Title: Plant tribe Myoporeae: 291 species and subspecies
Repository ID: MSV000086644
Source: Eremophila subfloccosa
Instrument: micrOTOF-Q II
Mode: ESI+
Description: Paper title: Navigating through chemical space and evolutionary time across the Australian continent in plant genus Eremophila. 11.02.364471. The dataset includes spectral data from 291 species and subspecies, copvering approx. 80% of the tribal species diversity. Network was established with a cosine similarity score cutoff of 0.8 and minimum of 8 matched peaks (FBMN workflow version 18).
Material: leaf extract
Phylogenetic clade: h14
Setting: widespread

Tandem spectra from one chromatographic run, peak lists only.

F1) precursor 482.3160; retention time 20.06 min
| MZ | RA |
| :--- | :--- |
| 203.2047 | 3 |
| 213.1323 | 4 |
| 214.1393 | 3 |
| 215.1407 | 58 |
| 216.1420 | 4 |
| 221.1721 | 3 |
| 247.1783 | 3 |
| 255.1755 | 3 |
| 263.1584 | 12 |
| 391.2212 | 9 |
| 430.2002 | 3 |
| 447.2923 | 100 |
| 448.2939 | 34 |
| 449.3073 | 9 |
| 465.2896 | 4 |
| 465.3800 | 3 |

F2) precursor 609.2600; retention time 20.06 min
| MZ | RA |
| :--- | :--- |
| 282.2594 | 62 |
| 521.2621 | 70 |
| 591.2599 | 100 |
| 592.2632 | 60 |
| 607.2830 | 56 |

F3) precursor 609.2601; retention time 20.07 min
| MZ | RA |
| :--- | :--- |
| 473.2716 | 4 |
| 591.2481 | 5 |
| 592.2611 | 4 |
| 609.2683 | 100 |

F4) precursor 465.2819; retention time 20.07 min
| MZ | RA |
| :--- | :--- |
| 159.0777 | 6 |
| 199.1124 | 5 |
| 213.1274 | 11 |
| 214.2018 | 4 |
| 215.1421 | 100 |
| 216.1469 | 11 |
| 245.1866 | 4 |
| 255.1759 | 11 |
| 256.1894 | 5 |
| 263.1631 | 7 |
| 391.2221 | 20 |
| 392.2453 | 4 |
| 403.3065 | 4 |
| 405.2368 | 7 |
| 447.2851 | 90 |
| 448.2895 | 29 |
| 449.2882 | 9 |
| 449.3304 | 5 |

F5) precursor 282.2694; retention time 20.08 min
| MZ | RA |
| :--- | :--- |
| 67.0539 | 23 |
| 69.0696 | 97 |
| 71.0843 | 37 |
| 81.0702 | 28 |
| 83.0853 | 100 |
| 85.0998 | 21 |
| 86.0609 | 29 |
| 93.0681 | 24 |
| 95.0861 | 46 |
| 97.0651 | 38 |
| 97.1012 | 69 |
| 100.0750 | 44 |
| 107.0867 | 26 |
| 111.0820 | 19 |
| 111.1145 | 27 |
| 114.0912 | 25 |
| 121.1005 | 20 |
| 135.1152 | 16 |

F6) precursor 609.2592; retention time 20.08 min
| MZ | RA |
| :--- | :--- |
| 273.2589 | 43 |
| 532.2339 | 37 |
| 537.2286 | 37 |
| 559.2432 | 50 |
| 577.2401 | 47 |
| 578.2804 | 40 |
| 591.2599 | 89 |
| 592.2602 | 100 |

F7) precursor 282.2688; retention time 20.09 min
| MZ | RA |
| :--- | :--- |
| 67.0548 | 17 |
| 69.0688 | 100 |
| 71.0863 | 14 |
| 81.0684 | 32 |
| 83.0843 | 70 |
| 85.1023 | 13 |
| 86.0588 | 22 |
| 93.0694 | 13 |
| 95.0852 | 39 |
| 97.0645 | 32 |
| 97.1002 | 55 |
| 100.0755 | 47 |
| 107.0834 | 27 |
| 109.1003 | 23 |
| 114.0908 | 22 |
| 121.0994 | 23 |
| 123.1166 | 12 |
| 135.1165 | 21 |

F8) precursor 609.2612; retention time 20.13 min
| MZ | RA |
| :--- | :--- |
| 275.2258 | 1 |
| 277.2143 | 1 |
| 475.1977 | 1 |
| 531.2469 | 1 |
| 532.2134 | 1 |
| 549.2334 | 1 |
| 549.2894 | 1 |
| 550.2459 | 1 |
| 559.2312 | 1 |
| 563.2667 | 1 |
| 577.2455 | 1 |
| 591.2592 | 4 |
| 592.2618 | 1 |
| 593.2511 | 1 |
| 597.6769 | 1 |
| 609.2676 | 100 |

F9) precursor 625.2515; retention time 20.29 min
| MZ | RA |
| :--- | :--- |
| 205.0889 | 49 |
| 277.1816 | 67 |
| 482.0827 | 60 |
| 565.2422 | 100 |
| 566.2481 | 55 |
| 607.2579 | 65 |
| 608.2502 | 76 |

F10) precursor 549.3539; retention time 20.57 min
| MZ | RA |
| :--- | :--- |
| 133.1259 | 4 |
| 201.1593 | 7 |
| 215.1413 | 100 |
| 216.1472 | 20 |
| 513.3458 | 4 |
| 514.3412 | 4 |
| 531.3498 | 22 |
| 532.3746 | 5 |
| 549.3513 | 7 |

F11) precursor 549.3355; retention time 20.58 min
| MZ | RA |
| :--- | :--- |
| 215.1417 | 100 |
| 215.2233 | 6 |
| 216.1454 | 13 |
| 217.1660 | 5 |
| 331.0894 | 4 |
| 333.1706 | 4 |
| 513.3459 | 5 |
| 531.3445 | 23 |
| 532.3519 | 9 |
| 547.2544 | 4 |
| 549.3411 | 6 |

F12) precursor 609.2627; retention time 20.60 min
| MZ | RA |
| :--- | :--- |
| 246.1381 | 3 |
| 591.2606 | 20 |
| 592.2487 | 10 |
| 593.2518 | 5 |
| 609.2652 | 100 |
